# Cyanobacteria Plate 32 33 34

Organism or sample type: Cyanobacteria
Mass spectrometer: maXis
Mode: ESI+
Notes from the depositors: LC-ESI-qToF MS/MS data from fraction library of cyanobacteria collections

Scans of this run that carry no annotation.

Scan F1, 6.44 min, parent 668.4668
140.051 42
167.083 59
201.069 306
202.069 48
227.047 80
243.082 53
278.248 42
407.232 96
408.236 48
409.251 114
424.260 171
425.258 90
426.281 71
442.273 112
632.451 118
633.451 70
650.458 73
668.466 999

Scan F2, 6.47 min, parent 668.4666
132.010 67
167.078 97
201.069 411
218.101 79
227.047 92
244.075 55
278.245 147
407.238 59
409.253 229
424.265 103
425.249 61
426.278 119
442.274 111
460.281 55
632.453 55
633.458 58
650.458 75
668.469 999

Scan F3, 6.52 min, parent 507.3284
174.050 45
202.166 76
239.239 53
313.274 98
331.281 90
369.241 70
429.254 89
507.328 999

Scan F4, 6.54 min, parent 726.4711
132.011 171
167.086 103
201.069 157
202.072 187
227.049 120
244.072 97
276.230 107
280.134 96
313.271 124
407.233 129
424.259 245
425.250 278
432.231 97
442.272 239
648.432 110
666.451 167
724.462 120
726.470 999

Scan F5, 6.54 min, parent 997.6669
619.417 64
997.664 999

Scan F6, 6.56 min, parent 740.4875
167.081 89
201.070 254
214.181 91
221.192 140
227.050 97
244.072 105
290.247 128
407.234 182
408.238 119
421.251 111
424.260 88
438.273 145
456.286 138
644.443 192
648.444 98
662.453 200
663.455 218
740.486 999

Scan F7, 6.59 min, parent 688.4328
155.070 80
313.270 122
321.126 54
333.253 83
350.208 114
361.241 72
391.239 55
419.235 249
428.286 129
444.265 73
465.367 54
557.435 148
601.399 263
602.400 195
644.440 397
645.444 263
646.462 172
688.434 999

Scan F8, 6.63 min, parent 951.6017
121.103 20
147.113 34
157.104 23
177.091 36
185.130 38
188.051 20
313.273 19
635.508 30
771.557 24
831.551 33
832.561 29
833.591 25
891.579 156
892.595 61
893.599 38
947.540 20
951.601 999

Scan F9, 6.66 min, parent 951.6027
149.136 24
205.079 41
339.268 29
772.547 36
831.567 54
832.564 47
891.579 124
892.588 146
893.578 32
951.601 999

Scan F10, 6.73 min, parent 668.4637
151.114 90
155.066 97
157.078 101
167.081 129
201.066 337
276.229 112
278.245 178
303.239 98
313.272 95
407.234 213
408.236 92
409.250 242
424.261 166
426.266 91
632.442 98
648.434 130
666.450 999
668.462 785

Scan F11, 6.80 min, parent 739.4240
135.115 54
201.168 48
253.152 61
491.367 52
492.371 56
626.268 57
659.233 74
707.451 52
735.467 63
736.466 59
739.426 999

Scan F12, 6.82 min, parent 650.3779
103.021 115
145.069 122
147.047 999
148.048 221
149.046 75
189.094 78
191.073 286
221.082 203
222.083 77
235.096 68
239.094 191
240.092 68
279.121 117
411.202 83
453.252 548
454.255 210
455.255 76
650.376 818

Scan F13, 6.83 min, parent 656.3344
137.096 34
147.046 54
149.040 53
259.130 21
360.149 24
454.251 28
455.255 31
640.420 22
653.292 23
653.375 37
654.303 40
656.335 999

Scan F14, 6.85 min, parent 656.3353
147.050 61
161.092 51
455.253 53
477.368 38
569.194 31
573.218 33
581.250 38
598.246 29
653.294 47
653.383 65
654.281 46
654.388 61
656.335 999

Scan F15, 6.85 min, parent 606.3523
103.019 140
145.068 269
147.047 967
148.047 120
161.102 70
189.092 125
191.074 277
192.076 77
221.085 82
235.099 112
239.093 172
279.127 86
367.180 102
409.224 999
410.226 299
411.225 87
572.313 76
606.350 666

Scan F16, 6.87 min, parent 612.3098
147.047 19
149.044 17
191.072 13
409.224 15
410.227 16
609.356 14
610.272 21
610.353 18
612.310 999

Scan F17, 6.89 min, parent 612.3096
147.047 31
148.047 20
149.043 21
411.222 27
612.309 999

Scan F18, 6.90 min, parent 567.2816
145.067 7
147.047 8
148.051 12
193.079 10
233.119 11
236.099 6
365.199 21
366.200 6
367.197 11
384.333 11
385.335 6
387.261 6
530.285 6
565.370 25
565.466 7
567.281 999

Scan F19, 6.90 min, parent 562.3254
101.041 58
103.022 102
145.067 195
147.047 750
149.043 54
189.094 155
191.073 86
221.084 72
235.099 115
239.093 142
277.146 62
323.150 68
365.199 999
366.202 200
367.201 50
383.330 80
527.286 86
562.326 223

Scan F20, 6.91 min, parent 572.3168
107.085 45
391.325 28
399.246 27
568.283 58
569.280 999
570.281 501

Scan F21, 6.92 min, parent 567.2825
147.047 8
148.050 6
365.198 10
366.200 10
367.197 8
565.364 6
567.282 999

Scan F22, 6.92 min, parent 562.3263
103.021 111
145.067 210
147.047 533
148.050 47
161.100 44
189.094 124
191.073 98
221.083 89
233.119 64
235.099 160
239.095 111
277.145 67
279.124 36
365.199 999
366.201 254
367.202 52
527.287 77
562.326 204

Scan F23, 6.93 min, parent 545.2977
103.021 117
117.072 84
145.068 435
146.068 81
147.047 999
148.047 66
161.099 180
189.094 320
191.073 328
233.122 69
235.099 241
236.101 74
239.093 72
265.111 87
277.147 124
321.169 66
365.199 429
366.203 100

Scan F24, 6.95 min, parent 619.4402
109.100 33
120.082 36
135.082 24
259.147 34
287.949 27
313.274 28
331.948 27
333.951 26
360.237 36
393.970 55
417.254 28
455.984 35
475.992 39
477.985 27
540.009 93
558.016 33
616.486 27
619.440 999

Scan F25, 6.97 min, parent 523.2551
123.077 23
138.091 29
147.049 19
154.124 30
188.054 37
521.346 89
523.254 999

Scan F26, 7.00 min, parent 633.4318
109.101 49
147.103 50
177.163 55
189.089 75
197.117 51
257.248 78
275.159 49
313.273 999
314.277 237
360.238 64
361.244 51
453.241 55
631.396 61
633.434 829

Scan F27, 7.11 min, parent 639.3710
107.053 48
107.087 57
109.099 50
123.108 50
177.162 50
268.117 76
313.275 72
314.278 61
497.307 121
535.249 45
549.225 43
554.235 45
564.236 44
637.256 90
639.371 999

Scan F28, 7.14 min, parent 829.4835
123.120 64
133.105 46
141.053 45
175.109 45
185.097 77
193.123 44
197.126 54
201.089 68
225.108 67
226.116 49
249.156 55
313.273 210
365.236 52
397.251 75
810.500 54
825.458 92
826.456 57
829.482 999

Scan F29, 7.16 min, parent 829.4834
139.071 66
147.119 91
175.109 94
184.112 57
215.088 62
225.118 78
226.118 111
243.120 70
252.141 93
313.271 123
314.280 85
367.286 63
599.427 83
825.454 646
826.456 999
826.609 57
827.459 422
829.479 518

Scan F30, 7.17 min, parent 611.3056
107.085 55
121.103 54
188.050 78
204.142 63
313.267 96
333.241 84
415.251 96
521.188 55
532.232 88
533.226 58
550.177 69
551.196 79
573.313 56
609.268 401
611.308 999

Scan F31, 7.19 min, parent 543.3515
147.047 141
157.119 52
165.071 60
188.049 49
189.170 48
235.098 102
283.205 77
311.208 85
365.211 67
474.293 58
543.352 999

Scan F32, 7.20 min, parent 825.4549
170.093 35
175.113 37
188.053 32
199.090 60
201.071 40
225.112 37
243.116 49
244.126 35
251.144 59
287.149 41
313.272 33
375.195 49
497.311 49
821.500 89
822.442 56
822.501 73
823.505 37
825.455 999

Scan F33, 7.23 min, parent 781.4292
105.068 32
155.068 23
171.062 31
185.078 14
199.094 25
200.101 27
214.115 19
215.090 17
243.120 19
287.149 16
303.139 17
313.274 18
331.174 42
347.168 19
760.446 15
777.475 56
778.479 42
781.430 999

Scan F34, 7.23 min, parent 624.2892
313.275 92
360.234 101
393.969 60
473.231 70
477.990 60
489.260 79
490.231 59
517.257 103
518.261 74
533.253 76
540.004 69
561.250 999
562.253 362
563.264 300
564.260 112
573.253 82
622.030 481
624.288 890

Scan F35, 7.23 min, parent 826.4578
111.040 45
155.070 49
171.061 59
199.095 65
200.098 45
215.093 35
232.089 44
239.236 33
243.121 45
271.151 35
287.146 71
313.268 48
375.199 33
391.200 41
701.422 33
822.504 51
823.512 62
826.457 999

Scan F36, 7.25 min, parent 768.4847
201.070 168
207.174 85
227.048 99
244.073 70
276.232 199
277.235 58
407.238 227
408.239 62
424.263 210
425.260 72
442.276 54
450.242 65
630.432 140
631.431 84
648.441 194
649.445 106
708.463 55
768.485 999

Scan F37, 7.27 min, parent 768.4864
201.069 165
207.175 72
227.048 62
244.075 57
276.233 191
277.236 39
407.238 317
408.240 80
424.264 262
425.263 70
442.273 40
450.242 62
630.431 204
631.433 74
648.442 308
649.444 95
708.462 53
768.486 999

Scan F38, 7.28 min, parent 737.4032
105.070 17
111.041 22
127.036 30
155.068 13
156.075 16
171.063 38
186.085 19
188.067 16
199.093 69
215.089 20
243.119 14
271.152 12
287.145 33
303.142 13
331.174 13
733.449 23
734.455 12
737.404 999

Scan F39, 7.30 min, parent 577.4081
186.149 44
397.347 521
398.350 193
399.346 71
415.359 70
575.412 999

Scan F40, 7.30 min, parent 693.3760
95.043 33
109.103 35
111.040 32
127.036 36
142.060 44
155.066 115
171.062 65
175.145 56
199.099 49
200.101 57
215.089 37
243.118 69
287.150 31
425.336 35
497.302 40
690.433 45
691.384 61
693.375 999

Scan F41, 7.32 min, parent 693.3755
109.103 35
111.042 27
112.049 33
127.036 93
128.039 25
155.069 61
171.062 94
188.063 21
201.079 21
215.088 24
232.090 21
243.119 57
259.114 30
313.271 30
493.359 22
589.309 22
691.464 22
693.375 999

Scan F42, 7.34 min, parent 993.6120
147.080 55
169.098 56
183.114 71
257.250 97
313.272 197
331.221 81
354.125 56
395.374 58
666.469 82
815.548 65
873.563 90
933.586 222
934.598 87
991.587 74
993.611 999

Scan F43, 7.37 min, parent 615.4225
163.146 42
199.145 34
203.052 82
285.256 52
313.273 35
360.234 49
550.329 78
551.337 40
615.422 999

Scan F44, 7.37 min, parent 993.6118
313.273 43
873.562 91
933.585 122
935.596 47
954.614 42
993.609 999

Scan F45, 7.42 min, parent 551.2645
171.047 60
450.244 52
463.207 59
464.224 52
475.246 99
477.212 53
481.220 66
493.220 113
507.283 71
521.245 52
522.214 77
522.259 62
523.272 62
524.274 66
533.242 124
534.271 68
549.294 308
551.263 999

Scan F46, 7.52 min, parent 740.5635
109.101 11
155.066 17
170.091 19
171.064 11
199.092 21
214.178 16
407.229 13
419.227 14
562.471 16
737.400 138
737.478 19
738.406 81
740.564 999

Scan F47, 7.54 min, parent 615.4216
159.083 68
194.102 65
271.238 37
313.274 44
360.234 120
505.360 55
613.349 57
615.421 999

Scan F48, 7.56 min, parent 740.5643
127.034 18
155.072 11
163.114 16
171.059 13
188.054 15
199.095 31
200.099 19
214.180 17
287.139 19
495.415 12
497.350 13
569.327 11
570.328 11
637.406 18
737.403 153
737.507 11
738.406 84
740.563 999

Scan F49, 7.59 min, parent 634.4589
161.103 85
173.130 97
313.277 192
314.274 98
612.849 53
631.508 57
632.466 62
634.458 999

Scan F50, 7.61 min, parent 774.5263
105.070 39
121.062 25
121.100 16
140.145 16
187.145 26
214.180 46
215.178 23
240.192 28
313.270 35
498.322 22
530.352 24
613.390 20
753.542 35
754.549 39
755.543 20
759.451 48
774.527 999

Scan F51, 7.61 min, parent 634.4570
161.098 60
313.273 37
358.220 38
631.398 106
631.438 42
631.505 41
632.417 78
634.459 999

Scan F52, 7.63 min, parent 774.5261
177.086 18
214.181 59
241.197 33
251.140 19
313.273 47
329.191 28
531.357 23
547.387 20
562.380 22
594.413 22
648.354 26
722.527 28
754.538 20
755.553 33
759.439 27
772.495 39
774.525 999

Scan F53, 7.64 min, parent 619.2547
215.176 244
247.929 191
270.985 159
313.272 427
360.240 205
361.242 181
413.975 256
477.990 147
482.199 181
511.205 461
512.213 220
513.228 491
514.234 465
540.006 266
616.422 280
617.240 642
617.393 195
619.255 999

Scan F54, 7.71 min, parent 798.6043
147.118 34
149.060 211
149.099 48
151.075 37
162.133 34
181.101 45
185.132 35
214.179 33
235.171 37
259.161 36
271.175 34
313.272 127
362.206 38
599.434 40
617.447 34
618.445 35
635.452 46
798.606 999

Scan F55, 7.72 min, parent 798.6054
135.080 42
149.059 134
150.070 41
171.119 33
185.131 30
214.186 37
241.158 26
276.235 43
297.163 30
313.269 72
314.276 48
379.206 37
498.313 41
599.438 30
617.435 60
795.498 34
795.556 41
798.607 999

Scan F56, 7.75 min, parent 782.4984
184.041 68
207.180 68
221.191 88
276.231 161
290.245 74
313.272 265
365.240 71
407.235 166
421.251 78
424.264 280
438.279 127
498.299 80
630.427 68
644.446 73
648.445 163
662.458 182
778.536 72
782.497 999

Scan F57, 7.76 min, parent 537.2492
105.989 14
133.086 97
177.113 106
221.136 35
265.163 17
283.178 19
327.201 999
328.206 56
409.232 22
421.195 26
422.210 17
438.232 19
449.196 42
481.251 17
509.249 21
523.421 74
535.233 17
537.246 191

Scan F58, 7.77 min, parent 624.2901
461.235 22
473.195 22
487.246 24
488.224 16
505.259 14
517.259 69
518.264 34
533.254 69
534.256 27
546.261 28
561.251 999
562.254 361
563.260 119
564.266 31
573.250 31
574.253 14
622.030 34
624.290 469

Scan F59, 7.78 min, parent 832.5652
177.085 36
191.099 31
195.174 28
213.165 51
214.181 77
215.181 50
240.198 34
313.269 150
314.280 41
497.307 36
585.452 31
587.396 38
635.449 46
779.468 34
812.585 38
829.500 34
830.500 36
832.565 999

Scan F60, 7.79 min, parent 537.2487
133.085 143
177.111 90
195.120 48
239.154 50
283.172 88
291.158 30
309.190 40
327.201 999
328.205 42
509.260 29
511.260 40
522.850 29
523.420 118
524.426 28
535.228 63
537.251 138
